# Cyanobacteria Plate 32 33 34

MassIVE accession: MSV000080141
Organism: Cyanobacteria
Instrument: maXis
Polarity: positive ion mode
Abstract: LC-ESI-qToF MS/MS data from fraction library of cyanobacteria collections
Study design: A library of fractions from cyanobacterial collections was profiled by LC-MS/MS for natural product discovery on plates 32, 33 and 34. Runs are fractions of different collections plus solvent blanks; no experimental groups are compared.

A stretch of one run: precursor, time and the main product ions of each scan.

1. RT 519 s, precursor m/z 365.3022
364.1864 -> I=58
364.2712 -> I=50
364.3289 -> I=51
365.1350 -> I=145
365.3011 -> I=999

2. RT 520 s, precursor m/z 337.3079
111.1177 -> I=38
185.1898 -> I=19
211.2406 -> I=22
297.3112 -> I=26
335.2540 -> I=15
335.2926 -> I=27
337.3078 -> I=999

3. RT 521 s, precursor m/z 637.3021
321.2375 -> I=116
515.2486 -> I=100
547.2728 -> I=204
548.2679 -> I=198
575.2656 -> I=511
576.2678 -> I=253
577.2767 -> I=130
635.4006 -> I=100
635.4384 -> I=101
637.2997 -> I=999

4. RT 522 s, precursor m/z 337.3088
111.1184 -> I=39
125.1323 -> I=21
253.3014 -> I=33
297.3148 -> I=28
335.2240 -> I=57
335.2797 -> I=21
337.3083 -> I=999

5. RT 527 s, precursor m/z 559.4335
220.1312 -> I=46
301.2144 -> I=109
559.4340 -> I=999

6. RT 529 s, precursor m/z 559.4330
557.2051 -> I=37
559.4331 -> I=999

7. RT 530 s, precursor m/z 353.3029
305.2455 -> I=37
307.2915 -> I=31
331.3040 -> I=47
351.2490 -> I=108
351.2931 -> I=48
353.3040 -> I=999

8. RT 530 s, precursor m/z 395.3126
135.1194 -> I=98
147.1176 -> I=94
173.1320 -> I=87
187.1457 -> I=75
201.1596 -> I=68
215.1747 -> I=70
285.2481 -> I=85
311.2753 -> I=104
367.1909 -> I=67
395.3130 -> I=999

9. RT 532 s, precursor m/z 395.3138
147.1177 -> I=62
149.1293 -> I=73
159.1205 -> I=63
161.1339 -> I=59
255.2095 -> I=67
297.2588 -> I=67
313.1673 -> I=67
327.2229 -> I=64
353.2986 -> I=67
395.3138 -> I=999

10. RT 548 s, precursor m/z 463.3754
179.0736 -> I=82
242.1016 -> I=94
266.2794 -> I=54
404.3175 -> I=105
463.3742 -> I=999

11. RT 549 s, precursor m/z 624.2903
459.2088 -> I=163
503.2455 -> I=203
535.2698 -> I=189
545.2534 -> I=605
546.2561 -> I=284
564.2723 -> I=139
573.2449 -> I=181
605.2776 -> I=216
622.0280 -> I=555
624.2899 -> I=999

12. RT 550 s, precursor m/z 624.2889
477.2256 -> I=214
503.2427 -> I=248
535.2667 -> I=328
545.2527 -> I=630
546.2559 -> I=378
564.2731 -> I=285
573.2494 -> I=339
605.2784 -> I=242
622.0322 -> I=565
624.2890 -> I=999

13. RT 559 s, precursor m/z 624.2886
393.9705 -> I=195
485.2392 -> I=183
545.2546 -> I=767
546.2612 -> I=375
573.2549 -> I=319
574.2566 -> I=176
605.2761 -> I=301
606.2829 -> I=268
622.0299 -> I=999
624.2892 -> I=388

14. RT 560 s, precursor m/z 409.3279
163.1517 -> I=107
392.3865 -> I=63
407.2252 -> I=57
407.3128 -> I=67
409.3280 -> I=999

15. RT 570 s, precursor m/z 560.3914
312.2094 -> I=49
313.0847 -> I=51
524.1604 -> I=129
542.1758 -> I=66
560.3904 -> I=999

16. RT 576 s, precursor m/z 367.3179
365.1368 -> I=133
367.3173 -> I=999

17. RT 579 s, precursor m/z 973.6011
629.2720 -> I=999
629.4297 -> I=38
630.2751 -> I=546
631.2748 -> I=125
969.4613 -> I=34
969.5538 -> I=40

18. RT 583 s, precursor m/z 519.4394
254.9802 -> I=183
517.3553 -> I=414
519.4398 -> I=999

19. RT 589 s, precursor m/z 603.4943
229.0026 -> I=175
447.2119 -> I=155
460.2235 -> I=139
461.2326 -> I=221
505.2427 -> I=178
547.2700 -> I=916
579.2924 -> I=182
601.4372 -> I=164
601.4768 -> I=140
603.4966 -> I=999

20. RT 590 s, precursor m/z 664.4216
216.1424 -> I=173
217.1438 -> I=102
218.1385 -> I=267
367.3218 -> I=94
449.2891 -> I=501
450.2926 -> I=82
451.2938 -> I=64
475.3042 -> I=240
476.3037 -> I=98
664.4230 -> I=999

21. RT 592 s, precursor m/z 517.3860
119.0857 -> I=31
172.0941 -> I=19
517.3863 -> I=999

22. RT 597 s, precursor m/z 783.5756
189.0140 -> I=29
281.1686 -> I=23
301.1402 -> I=89
302.1413 -> I=24
393.2975 -> I=999
394.3013 -> I=219
395.3033 -> I=30
413.2649 -> I=645
414.2692 -> I=167
415.2708 -> I=27

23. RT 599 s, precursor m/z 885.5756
301.1385 -> I=45
413.2652 -> I=432
414.2716 -> I=159
494.5659 -> I=216
495.2994 -> I=999
495.3692 -> I=79
495.5703 -> I=77
496.3016 -> I=374
496.5637 -> I=46
497.2992 -> I=53

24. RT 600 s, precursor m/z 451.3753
123.1186 -> I=45
413.2673 -> I=694
413.3586 -> I=88
414.2694 -> I=126
451.3740 -> I=999

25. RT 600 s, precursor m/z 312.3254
102.0897 -> I=82
149.0624 -> I=67
293.2789 -> I=47
312.3260 -> I=999

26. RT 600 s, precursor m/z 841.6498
301.1374 -> I=100
302.1404 -> I=46
413.2658 -> I=999
413.3566 -> I=43
414.2678 -> I=311
415.2713 -> I=64
449.2925 -> I=35
451.3750 -> I=653
452.3795 -> I=204
453.3783 -> I=48

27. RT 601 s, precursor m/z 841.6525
278.0868 -> I=50
301.1407 -> I=112
413.2679 -> I=999
414.2697 -> I=209
415.2665 -> I=65
451.3761 -> I=354
452.3810 -> I=165

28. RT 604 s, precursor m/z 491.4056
270.3133 -> I=165
306.1313 -> I=122
413.2641 -> I=303
414.2691 -> I=140
473.3207 -> I=179
489.3423 -> I=140
489.4286 -> I=214
491.4078 -> I=999

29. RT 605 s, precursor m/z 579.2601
423.2593 -> I=87
477.2658 -> I=87
503.2433 -> I=504
504.2510 -> I=147
505.2552 -> I=207
507.2763 -> I=115
535.2696 -> I=319
537.2800 -> I=140
551.2742 -> I=134
579.2596 -> I=999

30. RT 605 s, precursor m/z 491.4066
242.2794 -> I=206
249.0619 -> I=168
305.1282 -> I=270
361.1875 -> I=322
413.2692 -> I=324
449.3309 -> I=237
467.3502 -> I=163
473.3184 -> I=483
489.3591 -> I=151
491.4078 -> I=999

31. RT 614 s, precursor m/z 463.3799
139.0753 -> I=999
242.2922 -> I=866
445.3719 -> I=430
461.3215 -> I=455

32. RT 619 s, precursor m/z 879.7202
427.1183 -> I=39
451.3545 -> I=999
452.3543 -> I=395
453.3562 -> I=94
469.3614 -> I=346
470.3686 -> I=82
879.7222 -> I=217

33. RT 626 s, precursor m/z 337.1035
110.0997 -> I=131
135.1176 -> I=294
184.1681 -> I=133
283.2900 -> I=123
303.3092 -> I=317
321.3164 -> I=410
322.3180 -> I=161
335.1717 -> I=264
335.2170 -> I=147
337.1048 -> I=999

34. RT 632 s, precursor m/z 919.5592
503.2437 -> I=109
531.2408 -> I=203
532.2436 -> I=182
559.2346 -> I=175
591.2607 -> I=999
592.2646 -> I=414
659.2903 -> I=181
677.2972 -> I=386
678.2994 -> I=232
919.5604 -> I=942

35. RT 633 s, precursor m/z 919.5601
476.2585 -> I=124
477.2619 -> I=100
531.2405 -> I=260
559.2355 -> I=183
591.2612 -> I=999
592.2639 -> I=358
659.2839 -> I=151
677.2965 -> I=420
678.2983 -> I=189
919.5593 -> I=929

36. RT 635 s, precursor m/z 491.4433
172.0981 -> I=117
242.2812 -> I=133
413.2703 -> I=169
451.3479 -> I=131
471.7919 -> I=169
487.8054 -> I=124
489.4298 -> I=166
489.8062 -> I=152
491.4440 -> I=999

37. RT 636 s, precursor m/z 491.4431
270.3160 -> I=246
471.8021 -> I=163
489.3878 -> I=183
489.8059 -> I=213
491.4444 -> I=999

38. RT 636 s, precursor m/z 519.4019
270.3174 -> I=147
441.2966 -> I=117
477.3089 -> I=107
519.4043 -> I=999

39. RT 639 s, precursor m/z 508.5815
256.2556 -> I=93
508.5821 -> I=999

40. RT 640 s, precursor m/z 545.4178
172.0950 -> I=19
185.1133 -> I=29
215.1155 -> I=20
265.0788 -> I=74
291.1929 -> I=102
292.1924 -> I=31
319.2236 -> I=23
405.2340 -> I=23
543.4000 -> I=53
545.4170 -> I=999

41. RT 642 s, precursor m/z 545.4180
185.1188 -> I=51
265.0772 -> I=45
291.1953 -> I=152
292.1991 -> I=49
406.2513 -> I=51
543.3894 -> I=55
543.4799 -> I=62
545.4150 -> I=999

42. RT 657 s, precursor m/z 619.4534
495.2897 -> I=660
617.4344 -> I=274
617.4656 -> I=999

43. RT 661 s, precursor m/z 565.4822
191.1772 -> I=35
282.3182 -> I=54
337.0999 -> I=39
465.3941 -> I=59
510.5615 -> I=40
562.4332 -> I=38
563.4079 -> I=45
565.4841 -> I=999

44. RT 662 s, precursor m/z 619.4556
235.0949 -> I=685
327.2531 -> I=636
495.3043 -> I=908
540.0169 -> I=475
616.4509 -> I=475
617.4297 -> I=566
617.4783 -> I=999

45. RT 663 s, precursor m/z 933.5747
487.2133 -> I=227
549.2513 -> I=192
550.2577 -> I=376
551.2604 -> I=147
574.2561 -> I=127
575.2637 -> I=150
636.2960 -> I=491
637.2993 -> I=291
665.3018 -> I=117
933.5753 -> I=999

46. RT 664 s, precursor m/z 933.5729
487.2132 -> I=264
549.2473 -> I=161
550.2560 -> I=278
574.2577 -> I=161
575.2606 -> I=160
577.2780 -> I=148
636.2925 -> I=603
637.2947 -> I=260
665.2934 -> I=185
933.5718 -> I=999

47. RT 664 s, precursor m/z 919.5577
492.2543 -> I=144
518.2241 -> I=160
531.2366 -> I=234
536.2382 -> I=174
564.2624 -> I=138
591.2613 -> I=834
592.2618 -> I=365
677.2922 -> I=157
678.2980 -> I=262
919.5574 -> I=999

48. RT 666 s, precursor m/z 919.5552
476.2238 -> I=155
531.2402 -> I=257
535.2302 -> I=149
536.2451 -> I=183
591.2580 -> I=725
592.2626 -> I=449
593.2621 -> I=168
677.2921 -> I=268
678.2951 -> I=154
919.5568 -> I=999

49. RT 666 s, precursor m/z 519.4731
517.4494 -> I=316
519.4737 -> I=999

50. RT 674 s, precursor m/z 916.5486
172.0976 -> I=452
254.0992 -> I=999
255.1004 -> I=200
532.2406 -> I=85
591.2649 -> I=354
592.2664 -> I=99
659.2931 -> I=159
677.3051 -> I=170
685.4374 -> I=434
686.4418 -> I=145

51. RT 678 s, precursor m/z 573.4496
291.1970 -> I=82
319.2252 -> I=165
320.2361 -> I=30
573.4489 -> I=999

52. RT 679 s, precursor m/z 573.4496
291.1936 -> I=151
292.1919 -> I=93
573.4501 -> I=999

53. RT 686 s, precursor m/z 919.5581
503.2435 -> I=284
504.2478 -> I=191
531.2419 -> I=225
564.2671 -> I=255
591.2600 -> I=682
592.2601 -> I=395
659.2878 -> I=192
677.2946 -> I=275
917.5712 -> I=890
919.5570 -> I=999

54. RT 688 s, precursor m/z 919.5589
531.2412 -> I=169
563.2594 -> I=110
591.2585 -> I=466
592.2610 -> I=178
659.2823 -> I=97
677.2927 -> I=142
855.5395 -> I=126
856.5424 -> I=118
917.5728 -> I=999
919.5570 -> I=629

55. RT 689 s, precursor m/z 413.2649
411.3792 -> I=401
413.2676 -> I=999

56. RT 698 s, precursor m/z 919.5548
254.0999 -> I=152
503.2415 -> I=229
531.2368 -> I=298
559.2354 -> I=135
591.2577 -> I=717
592.2667 -> I=257
659.2860 -> I=156
677.2942 -> I=223
917.5724 -> I=155
919.5574 -> I=999

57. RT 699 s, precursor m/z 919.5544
503.2425 -> I=251
504.2450 -> I=179
531.2379 -> I=259
559.2283 -> I=283
591.2569 -> I=999
592.2609 -> I=404
677.2924 -> I=207
678.2962 -> I=194
917.5740 -> I=166
919.5541 -> I=862

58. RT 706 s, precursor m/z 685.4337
683.5097 -> I=51
685.4309 -> I=999

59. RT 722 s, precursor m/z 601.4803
319.2250 -> I=242
320.2258 -> I=56
601.4798 -> I=999

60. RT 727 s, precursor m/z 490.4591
490.3265 -> I=353
490.4561 -> I=999
